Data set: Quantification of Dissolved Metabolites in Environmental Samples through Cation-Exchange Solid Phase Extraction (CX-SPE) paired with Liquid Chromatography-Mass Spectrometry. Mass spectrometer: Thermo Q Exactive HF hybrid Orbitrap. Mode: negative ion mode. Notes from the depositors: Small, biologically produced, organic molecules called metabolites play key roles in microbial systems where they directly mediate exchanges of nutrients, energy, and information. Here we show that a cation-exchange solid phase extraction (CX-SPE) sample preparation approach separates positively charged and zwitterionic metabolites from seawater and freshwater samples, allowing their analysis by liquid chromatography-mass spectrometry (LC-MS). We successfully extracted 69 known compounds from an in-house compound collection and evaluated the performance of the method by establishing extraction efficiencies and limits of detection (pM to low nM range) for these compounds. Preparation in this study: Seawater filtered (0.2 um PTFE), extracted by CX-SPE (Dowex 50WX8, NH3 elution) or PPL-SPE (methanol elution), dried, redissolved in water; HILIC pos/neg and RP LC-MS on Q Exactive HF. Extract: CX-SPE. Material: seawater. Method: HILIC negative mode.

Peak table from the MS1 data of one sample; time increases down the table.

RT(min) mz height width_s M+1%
3.76 61.036 7.6e4 42 -
3.76 122.024 7.3e4 48 -
3.76 115.003 7.0e4 16 -
3.76 242.049 6.8e4 22 -
3.76 203.056 5.3e4 31 -
3.76 421.170 4.7e4 49 -
3.76 111.008 4.7e4 14 -
3.76 78.973 4.3e4 69 -
3.76 257.240 4.2e4 39 -
3.76 202.010 4.2e4 12 -
3.78 66.009 3.5e5 7 -
3.78 99.019 2.3e5 16 -
3.78 226.990 1.7e5 5 -
3.78 69.008 1.3e5 6 -
3.78 104.024 1.3e5 10 -
3.78 103.039 1.2e5 38 -
3.78 209.987 1.2e5 5 -
3.78 439.085 1.1e5 5 -
3.78 121.059 6.7e4 11 -
3.78 140.046 6.3e4 37 -
3.78 144.975 5.8e4 68 -
3.78 150.030 5.3e4 40 -
3.79 121.954 1.6e5 17 -
3.79 95.951 1.4e5 18 -
3.79 243.992 7.4e4 33 -
3.79 193.050 4.9e4 13 -
3.79 461.067 4.7e4 5 -
3.81 170.975 6.6e4 12 -
3.81 153.030 6.0e4 30 -
3.81 106.980 5.4e4 11 -
3.81 157.086 5.0e4 23 -
3.81 81.952 4.7e4 35 -
3.81 94.962 4.2e4 46 -
3.82 94.040 9.7e4 15 -
3.82 109.051 7.7e4 16 -
3.82 137.046 6.8e4 13 -
3.82 117.045 6.6e4 40 -
3.82 149.083 6.5e4 12 -
3.82 183.008 5.4e4 20 -
3.82 207.066 5.1e4 6 -
3.82 138.030 5.0e4 15 -
3.82 122.975 4.9e4 12 -
3.82 157.011 4.4e4 40 -
3.84 258.922 6.1e4 21 -
3.84 176.057 5.7e4 31 -
3.84 179.057 4.9e4 14 -
3.84 208.987 4.6e4 6 -
3.85 122.967 1.4e5 178 -
3.85 248.054 9.9e4 78 -
3.85 140.071 7.8e4 122 -
3.85 269.042 6.1e4 5 -
3.85 152.035 5.8e4 13 -
3.85 205.050 4.4e4 60 -
3.87 194.076 1.3e5 39 -
3.87 61.017 7.9e4 25 -
3.89 167.053 1.2e5 8 -
3.89 164.035 9.9e4 13 -
3.89 167.038 9.4e4 19 -
3.89 250.145 4.2e4 26 -
3.90 213.520 1.4e5 32 -
3.90 232.925 8.7e4 59 -
3.92 244.988 1.1e5 28 -
3.92 113.023 9.0e4 10 -
3.92 61.027 8.0e4 64 -
3.92 206.512 6.9e4 23 -
3.92 174.954 6.9e4 8 -
3.92 198.954 4.6e4 35 -
3.96 312.172 4.2e4 49 -
3.99 61.002 2.1e5 5 -
4.01 243.088 4.4e4 10 -
4.01 215.010 4.3e4 8 -
4.03 239.140 1.1e5 109 -
4.03 116.029 1.1e5 7 -
4.04 100.003 5.4e4 24 -
4.04 225.981 4.5e4 6 -
4.06 138.066 3.1e5 8 -
4.06 65.997 2.8e5 9 -
4.06 97.040 2.0e5 7 -
4.06 123.067 1.9e5 8 -
4.06 111.019 1.4e5 13 -
4.06 174.078 1.4e5 19 -
4.06 127.050 1.2e5 8 -
4.06 160.062 1.2e5 4 -
4.06 108.039 8.7e4 14 -
4.06 134.059 8.1e4 13 -
4.06 137.071 6.4e4 10 -
4.06 164.057 6.1e4 3 -
4.06 125.071 6.1e4 8 -
4.06 191.057 6.0e4 27 -
4.06 140.046 5.9e4 24 -
4.06 251.105 4.9e4 25 -
4.06 197.083 4.2e4 18 -
4.06 61.027 4.1e4 7 -
4.07 100.960 4.5e4 35 -
4.09 209.999 1.1e5 34 -
4.09 169.834 6.5e4 26 -
4.10 90.009 3.0e5 11 -
4.10 177.078 2.9e5 8 -
4.10 96.056 2.8e5 9 -
4.10 172.062 2.5e5 8 -
4.10 146.072 2.5e5 8 -
4.10 175.062 2.3e5 13 -
4.10 144.056 2.2e5 12 -
4.10 198.078 2.2e5 12 -
4.10 93.008 2.1e5 10 -
4.10 135.067 2.1e5 13 -
4.10 189.078 1.9e5 15 -
4.10 149.046 1.8e5 8 -
4.10 184.062 1.6e5 8 -
4.10 187.062 1.6e5 34 -
4.10 202.073 1.6e5 14 -
4.10 161.083 1.5e5 12 -
4.10 190.073 1.5e5 12 -
4.10 167.053 1.4e5 24 -
4.10 161.046 1.4e5 8 -
4.10 210.078 1.4e5 9 -
4.10 200.094 1.3e5 10 -
4.10 183.067 1.3e5 6 -
4.10 199.073 9.9e4 24 -
4.10 191.093 9.6e4 8 -
4.10 228.089 9.0e4 12 -
4.10 142.040 8.9e4 10 -
4.10 224.093 8.7e4 49 -
4.10 201.089 8.4e4 14 -
4.10 203.093 8.2e4 14 -
4.10 185.045 7.7e4 16 -
4.10 243.100 7.6e4 18 -
4.10 176.082 7.0e4 7 -
4.10 237.090 6.6e4 14 -
4.10 229.084 6.4e4 19 -
4.10 143.009 6.1e4 20 -
4.10 218.105 5.9e4 25 -
4.10 76.003 5.8e4 4 -
4.10 242.105 5.8e4 28 -
4.10 223.073 5.6e4 16 -
4.10 178.062 5.6e4 9 -
4.10 182.047 5.3e4 8 -
4.10 255.100 5.2e4 7 -
4.10 230.105 5.1e4 43 -
4.10 189.089 4.9e4 8 -
4.10 108.044 4.9e4 34 -
4.10 214.018 4.6e4 10 -
4.10 167.002 4.1e4 13 -
4.12 256.029 1.8e5 21 -
4.12 84.019 9.3e4 12 -
4.12 114.029 7.1e4 12 -
4.12 101.023 6.9e4 40 -
4.12 227.163 6.5e4 58 -
4.12 155.018 4.7e4 9 -
4.14 185.012 5.1e4 11 -
4.15 243.008 2.0e5 18 21
4.15 194.940 5.6e4 84 -
4.15 240.089 5.0e4 24 -
4.15 147.056 4.1e4 8 -
4.17 173.986 1.6e5 10 -
4.17 170.082 4.7e4 39 -
4.17 85.003 4.2e4 28 -
4.18 208.934 1.9e5 58 -
4.18 192.030 8.7e4 16 -
4.20 61.996 2.9e5 6 -
4.20 122.035 2.7e5 6 -
4.20 119.024 1.2e5 12 -
4.20 227.105 6.8e4 40 -
4.20 149.083 5.7e4 44 -
4.20 193.073 4.8e4 28 -
4.20 252.101 4.8e4 19 -
4.23 144.004 1.1e5 10 -
4.23 241.218 5.1e4 47 -
4.25 229.063 7.7e4 59 -
4.25 181.991 5.3e4 29 -
4.25 94.962 4.2e4 63 -
4.26 286.913 5.7e4 42 -
4.26 61.004 5.1e4 15 -
4.28 128.009 5.7e4 24 -
4.29 122.035 3.0e5 4 -
4.29 107.024 2.8e5 5 -
4.29 90.009 2.6e5 11 -
4.29 123.067 2.4e5 8 -
4.29 108.019 2.3e5 11 -
4.29 173.083 2.3e5 5 -
4.29 65.997 2.3e5 5 -
4.29 134.071 2.2e5 5 -
4.29 149.046 2.0e5 5 -
4.29 162.078 1.7e5 5 -
4.29 104.024 1.3e5 7 -
4.29 160.051 1.3e5 18 -
4.29 94.040 1.2e5 4 -
4.29 84.019 1.1e5 11 -
4.29 110.043 9.3e4 5 -
4.29 204.089 8.6e4 14 -
4.29 135.030 8.5e4 5 -
4.29 187.073 6.2e4 25 -
4.29 146.054 6.1e4 44 -
4.29 112.039 5.8e4 39 -
4.29 179.057 5.3e4 7 -
4.29 115.050 5.3e4 10 -
4.29 131.043 5.1e4 25 -
4.29 176.094 4.4e4 11 -
4.29 151.051 4.1e4 19 -
4.29 83.043 4.1e4 7 -
4.31 243.088 5.0e4 8 -
4.31 205.007 4.8e4 7 -
4.31 420.171 4.6e4 72 -
4.31 94.997 4.4e4 91 -
4.34 88.039 4.4e4 40 -
4.35 238.128 9.2e4 9 -
4.35 95.975 7.2e4 111 -
4.35 108.995 5.4e4 16 -
4.35 96.969 4.8e4 42 -
4.37 93.008 2.3e5 10 -
4.37 69.008 1.3e5 9 -
4.37 76.987 1.3e5 5 -
4.37 84.027 6.9e4 20 -
4.37 147.056 5.0e4 12 -
4.37 93.045 4.9e4 23 -
4.39 167.053 1.4e5 18 -
4.40 75.985 8.2e4 13 -
4.40 61.017 6.2e4 6 -
4.40 138.030 5.8e4 8 -
4.40 180.077 4.3e4 22 -
4.42 227.031 5.2e4 27 -
4.42 61.010 4.1e4 22 -
4.43 170.996 3.2e5 107 -
4.43 157.938 1.0e5 11 -
4.43 227.093 7.9e4 115 -
4.43 221.155 5.1e4 25 -
4.43 165.981 4.9e4 9 -
4.43 230.013 4.3e4 35 -
4.43 88.003 4.2e4 40 -
4.45 98.955 5.8e4 12 -
4.45 113.023 4.7e4 46 -
4.46 139.998 1.4e5 15 -
4.46 156.066 6.8e4 55 -
4.53 74.024 1.7e5 13 -
4.54 69.008 1.3e5 6 -
4.54 272.025 8.2e4 15 -
4.54 129.018 5.0e4 24 -
4.56 108.019 1.6e5 7 -
4.56 97.040 1.5e5 30 -
4.56 119.060 1.3e5 6 -
4.56 113.035 1.0e5 32 -
4.56 79.029 8.7e4 13 -
4.56 174.067 6.3e4 23 -
4.56 115.029 5.1e4 24 -
4.56 157.086 4.9e4 6 -
4.56 147.030 4.9e4 11 -
4.57 205.007 5.2e4 22 -
4.57 78.973 4.9e4 27 -
4.57 154.025 4.6e4 13 -
4.59 133.059 9.4e4 8 -
4.61 227.156 5.8e4 16 -
4.61 126.904 5.8e4 25 -
4.62 61.027 6.4e4 35 -
4.62 93.017 4.5e4 28 -
4.64 96.984 2.0e5 134 -
4.64 208.003 5.4e4 13 -
4.65 66.009 3.5e5 4 -
4.65 138.066 2.4e5 4 -
4.65 125.035 1.3e5 14 -
4.65 140.046 5.4e4 17 -
4.65 176.057 5.2e4 10 -
4.65 94.004 5.2e4 15 -
4.67 61.017 6.9e4 14 -
4.67 100.960 4.1e4 17 -
4.72 210.932 7.4e4 78 -
4.72 61.998 7.2e4 17 -
4.72 242.105 5.1e4 9 -
4.72 265.896 4.3e4 11 -
4.73 172.069 6.8e4 24 -
4.75 173.957 9.2e4 61 -
4.76 154.947 3.2e5 85 -
4.76 139.031 2.4e5 10 -
4.76 170.082 4.5e4 35 -
4.76 215.010 4.3e4 39 -
4.76 94.963 4.2e4 10 -
4.78 183.992 1.4e5 8 -
4.78 129.030 5.9e4 26 -
4.79 61.001 2.0e5 5 -
4.79 229.001 2.0e5 42 -
4.79 261.097 1.3e5 36 -
4.79 229.993 1.1e5 35 -
4.79 107.037 7.8e4 19 -
4.79 211.074 5.0e4 16 -
4.81 118.040 3.0e5 11 -
4.81 123.067 1.6e5 4 -
4.81 108.019 1.0e5 4 -
4.81 167.001 4.3e4 8 -
4.81 201.089 4.2e4 6 -
4.83 167.053 1.2e5 16 -
4.83 127.076 7.3e4 26 -
4.83 164.071 4.3e4 20 -
4.84 226.018 9.0e4 24 -
4.86 109.999 6.2e4 21 -
4.87 313.932 1.3e5 10 -
4.87 212.017 6.8e4 33 -
4.87 61.004 5.4e4 8 -
4.89 235.954 3.4e5 20 -
4.89 133.040 6.3e4 11 -
4.89 201.510 6.2e4 30 -
4.90 124.051 2.1e5 6 -
4.90 167.053 1.4e5 13 -
4.92 111.055 2.7e5 6 -
4.92 66.009 2.6e5 5 -
4.92 138.066 2.2e5 5 -
4.92 123.067 1.4e5 5 -
4.92 160.062 9.7e4 7 -
4.92 76.987 9.1e4 7 -
4.92 179.057 4.2e4 9 -
4.93 444.199 5.8e4 10 -
4.93 172.122 5.6e4 5 -
4.93 379.138 5.0e4 68 -
4.95 61.978 1.5e5 5 -
4.95 61.861 8.6e4 4 -
4.97 134.894 9.4e4 12 -
4.97 212.002 7.2e4 18 -
4.98 190.001 2.1e5 39 -
4.98 251.032 1.3e5 42 -
4.98 61.861 9.1e4 4 -
4.98 265.148 7.2e4 25 -
4.98 63.961 4.4e4 8 -
5.00 118.014 2.3e5 18 -
5.01 137.940 1.9e5 193 -
5.01 110.071 6.9e4 11 -
5.01 61.006 5.1e4 7 -
5.01 94.963 4.7e4 11 -
5.03 231.944 7.3e4 6 -
5.03 288.059 7.0e4 58 -
5.03 178.054 4.8e4 8 -
5.05 117.055 1.2e5 37 -
5.05 62.013 1.2e5 4 -
5.05 61.017 1.1e5 8 -
5.05 61.961 6.8e4 9 -
5.06 227.154 9.5e4 6 -
5.08 79.956 2.1e5 41 -
5.08 93.008 2.1e5 30 -
5.11 147.067 2.9e5 11 -
5.11 90.009 2.2e5 6 -
5.11 116.024 1.7e5 12 -
5.11 119.024 7.3e4 10 -
5.11 212.132 6.0e4 13 -
5.11 293.753 4.8e4 16 -
5.12 94.029 1.2e5 17 -
5.12 223.872 8.3e4 12 -
5.12 146.035 8.2e4 18 -
5.12 119.061 7.9e4 9 -
5.14 124.051 1.9e5 10 -
5.14 88.003 6.7e4 13 -
5.14 339.928 6.6e4 6 -
5.15 108.056 1.6e5 10 -
5.15 100.039 1.5e5 132 -
5.15 134.071 9.4e4 8 -
5.17 78.966 1.9e5 31 -
5.17 225.089 9.8e4 9 -
5.19 221.875 1.2e5 22 -
5.20 157.051 3.6e5 11 -
5.20 178.081 1.9e5 22 -
5.20 172.062 1.9e5 8 -
5.20 272.024 1.7e5 22 -
5.20 187.062 1.5e5 5 -
5.20 89.013 1.4e5 12 -
5.20 200.094 1.0e5 9 -
5.22 180.094 3.3e5 25 -
5.22 186.078 3.2e5 5 -
5.22 148.051 2.9e5 5 -
5.22 62.013 2.6e5 5 -
5.22 61.116 2.2e5 30 -
5.22 184.062 2.2e5 6 -
5.22 202.073 2.0e5 6 -
5.22 149.046 1.6e5 12 -
5.22 154.087 1.5e5 19 -
5.22 62.023 1.5e5 6 -
5.22 190.073 1.3e5 11 -
5.22 173.083 1.2e5 8 -
5.22 123.901 1.1e5 9 -
5.22 171.102 9.8e4 19 -
5.22 133.040 9.4e4 11 -
5.23 61.998 2.7e5 8 -
5.23 61.961 2.2e5 11 -
5.23 235.122 1.3e5 140 -
5.25 112.998 1.3e5 28 -
5.26 214.081 2.9e5 22 -
5.26 158.020 1.8e5 21 -
5.26 135.097 1.6e5 15 -
5.26 61.027 8.7e4 18 -
5.26 251.998 7.1e4 10 -
5.28 61.001 2.7e5 14 -
5.28 116.928 1.5e5 44 -
5.32 61.951 1.7e5 17 -
5.32 184.007 1.1e5 26 -
5.34 479.103 1.2e5 19 -
5.34 114.019 7.1e4 8 -
5.36 62.023 2.2e5 6 -
5.37 381.204 1.7e5 29 -
5.37 605.213 1.3e5 23 -
5.37 293.176 7.3e4 8 -
5.39 242.049 3.0e5 13 -
5.39 122.035 2.8e5 7 -
5.39 172.062 2.5e5 6 -
5.39 108.056 1.7e5 10 -
5.39 156.988 1.4e5 31 -
